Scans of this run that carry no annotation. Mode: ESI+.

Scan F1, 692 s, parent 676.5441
- over 50%: 350.028, 563.187
- 15 to 50%: 336.017, 351.056, 463.087, 564.220
- 4 to 15%: 218.033, 232.016, 337.066, 367.985, 449.061, 464.077
- up to 4%: 219.065, 236.005, 249.968, 450.033, 477.073, 481.076, 565.159, 576.159, 656.366, 657.364

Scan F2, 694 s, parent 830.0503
- over 50%: 784.353
- 15 to 50%: 244.019, 262.018, 785.323
- 4 to 15%: 523.132, 541.077
- up to 4%: 233.993, 244.971, 263.031, 361.988, 494.989, 540.303, 542.130, 623.344, 624.286, 718.028, 756.423, 757.374, 783.247, 790.024, 823.274, 824.299

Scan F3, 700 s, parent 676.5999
- over 50%: 350.016, 563.203
- 15 to 50%: 336.021, 351.024, 449.045, 463.062, 564.276
- 4 to 15%: 218.073, 231.977, 336.952, 354.048, 364.048, 368.008, 450.120, 464.084, 477.116, 565.153, 591.257, 656.307, 658.252
- up to 4%: 364.989, 657.385

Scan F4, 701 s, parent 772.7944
- over 50%: 384.006, 611.243, 645.254
- 15 to 50%: 350.040, 385.005, 511.132, 545.107, 612.224
- 4 to 15%: 265.954, 351.066, 401.997, 512.151, 546.113, 613.230, 646.299
- up to 4%: 267.053, 284.018, 352.045, 386.029, 547.123, 647.261, 753.335

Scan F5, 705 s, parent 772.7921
- over 50%: 383.984, 611.264, 645.230
- 15 to 50%: 265.961, 350.023, 385.018, 511.177, 545.155, 612.278
- 4 to 15%: 283.975, 351.056, 386.014, 402.015, 457.036, 512.232, 513.155, 613.270, 646.185
- up to 4%: 266.938, 546.039, 753.471, 754.519

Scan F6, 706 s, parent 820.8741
- over 50%: 398.040, 659.252
- 15 to 50%: 383.987, 559.166, 660.266
- 4 to 15%: 266.035, 280.020, 385.057, 399.014, 400.026, 545.108, 546.181, 560.125, 661.292
- up to 4%: 284.042, 386.001, 402.055, 416.060, 487.250, 561.207, 800.391, 801.366

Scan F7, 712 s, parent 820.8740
- over 50%: 397.977, 659.285
- 15 to 50%: 383.978, 399.022, 545.185, 559.152, 561.104, 660.291, 800.393
- 4 to 15%: 265.995, 280.035, 283.966, 400.039, 560.185, 577.189, 653.762, 661.278, 782.407, 783.335, 801.025, 801.462, 802.462

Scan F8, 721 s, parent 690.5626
- over 50%: 350.019, 577.254
- 15 to 50%: 364.047, 463.123, 524.215, 578.230
- 4 to 15%: 218.016, 232.019, 313.141, 351.022, 359.103, 365.116, 367.966, 477.106, 491.081, 523.273, 524.784, 525.240
- up to 4%: 232.985, 453.125, 481.116, 563.224

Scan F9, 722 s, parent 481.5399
- over 50%: 355.042
- 15 to 50%: 356.044
- 4 to 15%: 357.072
- up to 4%: 177.022, 282.998, 324.955, 409.682, 421.100, 463.021, 463.273, 465.167

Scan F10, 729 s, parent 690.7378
- over 50%: 350.041, 364.037, 577.253
- 15 to 50%: 463.107, 578.236
- 4 to 15%: 217.973, 232.008, 351.054, 364.993, 368.052, 464.150, 477.121, 491.115, 579.165
- up to 4%: 233.017, 250.074, 351.986, 382.058, 478.105, 481.180, 482.117, 591.282

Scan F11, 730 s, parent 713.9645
- over 50%: 668.360
- 15 to 50%: 669.310
- 4 to 15%: 210.063, 228.050, 640.402
- up to 4%: 195.989, 211.040, 214.096, 413.052, 555.195, 556.185, 667.448, 670.412, 694.314, 696.186, 696.429

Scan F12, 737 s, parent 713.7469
- over 50%: 668.367
- 15 to 50%: 669.354, 696.333
- 4 to 15%: 210.045, 421.066, 439.121, 440.137, 459.081, 640.385, 693.191, 694.512
- up to 4%: 227.973, 422.183, 431.149, 556.235, 634.438, 641.420, 675.401, 680.344, 681.291, 695.289, 696.473

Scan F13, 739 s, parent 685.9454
- over 50%: 666.662, 668.349
- 15 to 50%: 667.694, 669.323
- 4 to 15%: 648.619, 669.053
- up to 4%: 282.104, 354.862, 366.063, 385.227, 405.062, 409.911, 428.842, 445.134, 459.006, 467.272, 599.243, 609.387, 632.578, 649.644, 674.690, 683.416

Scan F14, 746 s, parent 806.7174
- over 50%: 384.001, 645.278
- 15 to 50%: 385.016, 545.135, 646.294
- 4 to 15%: 265.980, 267.068, 283.946, 546.174, 647.247
- up to 4%: 385.975, 403.084, 563.186, 608.397, 623.394, 725.179, 769.053, 786.369, 787.322, 788.510, 789.339, 804.565

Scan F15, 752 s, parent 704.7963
- over 50%: 364.048, 591.275
- 15 to 50%: 232.030, 365.029, 477.144, 592.269
- 4 to 15%: 350.021, 382.076, 478.119, 577.248, 684.360
- up to 4%: 233.110, 250.109, 366.046, 378.059, 463.121, 491.128, 495.194, 593.304, 604.299, 683.444, 685.332

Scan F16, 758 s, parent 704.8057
- over 50%: 364.017, 591.259
- 15 to 50%: 365.033, 477.160, 592.270
- 4 to 15%: 232.041, 382.020, 478.132
- up to 4%: 210.041, 233.024, 250.032, 350.048, 366.069, 383.098, 433.153, 495.126, 577.266, 578.223, 593.325

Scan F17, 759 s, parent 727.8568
- over 50%: 682.381
- 15 to 50%: 683.335
- 4 to 15%: 210.073, 228.045
- up to 4%: 211.015, 455.122, 456.181, 473.172, 558.085, 569.187, 654.358, 655.465

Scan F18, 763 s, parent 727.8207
- over 50%: 682.361
- 15 to 50%: 683.342
- 4 to 15%: 210.069, 228.047, 654.389
- up to 4%: 229.125, 455.099, 456.017, 473.104, 569.272, 570.293, 655.393, 681.351

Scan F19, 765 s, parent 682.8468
- over 50%: 210.032
- 15 to 50%: 228.019, 455.147, 569.336, 654.349
- 4 to 15%: 211.005, 341.239, 349.070, 396.175, 401.968, 427.055, 456.057, 533.272, 541.203, 570.310, 583.247, 593.802, 621.310, 645.380, 662.416, 663.441, 665.381

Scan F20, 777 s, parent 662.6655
- over 50%: 380.168
- 15 to 50%: 381.135
- 4 to 15%: 463.063, 549.220, 551.242, 607.339, 642.642, 644.188
- up to 4%: 215.834, 382.227, 410.036, 449.077, 490.108, 562.495, 587.039, 615.316, 616.647, 626.053, 627.227, 642.354, 643.496, 646.303

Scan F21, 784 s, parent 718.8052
- over 50%: 364.040, 605.320
- 15 to 50%: 365.007, 378.020, 491.127, 591.288, 606.323
- 4 to 15%: 232.029, 246.062, 250.012, 379.070, 382.043, 477.110, 492.147, 592.238
- up to 4%: 366.140, 509.134, 547.179, 575.495, 607.314, 618.348, 699.372

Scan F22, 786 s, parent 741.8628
- over 50%: 696.391
- 15 to 50%: 381.142, 697.362
- 4 to 15%: 210.005, 224.049, 228.045, 382.148
- up to 4%: 225.019, 242.037, 401.129, 441.121, 449.121, 467.132, 468.214, 469.119, 473.133, 569.298, 583.284, 584.217, 668.372, 695.830, 706.667

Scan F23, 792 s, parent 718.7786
- over 50%: 364.050, 605.279
- 15 to 50%: 365.023, 378.055, 491.146, 591.293, 606.316
- 4 to 15%: 231.993, 245.978, 250.064, 379.035, 381.958, 396.031, 477.114, 492.164, 575.428, 576.426, 577.472, 592.268, 607.280, 699.419
- up to 4%: 210.099

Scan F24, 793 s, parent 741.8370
- over 50%: 696.395
- 15 to 50%: 224.012, 381.174, 697.376
- 4 to 15%: 228.014, 449.165, 601.445, 668.360, 677.481, 721.620
- up to 4%: 210.014, 225.110, 348.004, 467.075, 470.115, 569.270, 583.275, 678.495, 679.441, 705.606, 721.036, 724.559

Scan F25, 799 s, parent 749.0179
- over 50%: 470.192, 492.166
- 15 to 50%: 471.204, 493.169, 494.348, 566.263, 573.363
- 4 to 15%: 309.053, 457.191, 474.271, 566.716, 568.211, 585.081, 603.424, 617.430, 668.227, 692.546, 728.549, 729.581, 730.264, 732.284, 747.460

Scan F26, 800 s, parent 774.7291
- over 50%: 494.234, 681.377
- 15 to 50%: 414.892, 433.034, 434.057, 480.192, 498.193, 682.288, 682.508, 683.307, 685.502, 686.497, 687.277, 699.420, 713.541, 727.114, 753.333, 754.566, 755.509, 756.447
- 4 to 15%: 599.549, 700.434

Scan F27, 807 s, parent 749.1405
- over 50%: 470.263
- 15 to 50%: 336.860, 456.222, 471.237, 494.207, 495.303, 575.485, 742.481, 747.492
- 4 to 15%: 468.221, 475.285, 492.166, 603.474, 604.508, 605.552, 681.328, 726.414, 728.317, 730.469, 734.608, 737.397, 743.438

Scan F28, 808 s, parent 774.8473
- over 50%: 685.434
- 15 to 50%: 494.218, 496.282, 686.452, 687.426, 706.627, 713.485, 714.507, 729.235, 755.420, 756.571, 757.496
- 4 to 15%: 326.209, 410.178, 512.234, 612.293, 683.438, 727.461, 736.389, 739.493, 754.374, 755.224

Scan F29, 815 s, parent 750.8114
- over 50%: 470.268, 494.233, 709.385, 732.557
- 15 to 50%: 471.147, 495.156, 495.308, 575.488, 609.359, 733.587, 747.512, 748.480
- 4 to 15%: 409.082, 456.236, 474.159, 492.210, 570.284, 615.366, 692.241, 731.863, 732.739, 734.543

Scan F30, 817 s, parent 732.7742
- over 50%: 378.026, 605.246
- 15 to 50%: 246.072, 364.060, 491.145, 619.334
- 4 to 15%: 249.983, 365.024, 379.056, 395.908, 505.148, 606.340, 607.209, 620.268, 671.418, 686.307, 688.443, 713.442, 714.454, 716.341, 730.447, 730.662

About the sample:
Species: Fungi
Acquired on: amaZon X
Preparation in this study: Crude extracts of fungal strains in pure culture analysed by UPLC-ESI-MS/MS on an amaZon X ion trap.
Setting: root endosphere isolate
Method: UPLC-ESI-MS/MS, amaZon X
Material: crude extract of pure fungal culture
Title: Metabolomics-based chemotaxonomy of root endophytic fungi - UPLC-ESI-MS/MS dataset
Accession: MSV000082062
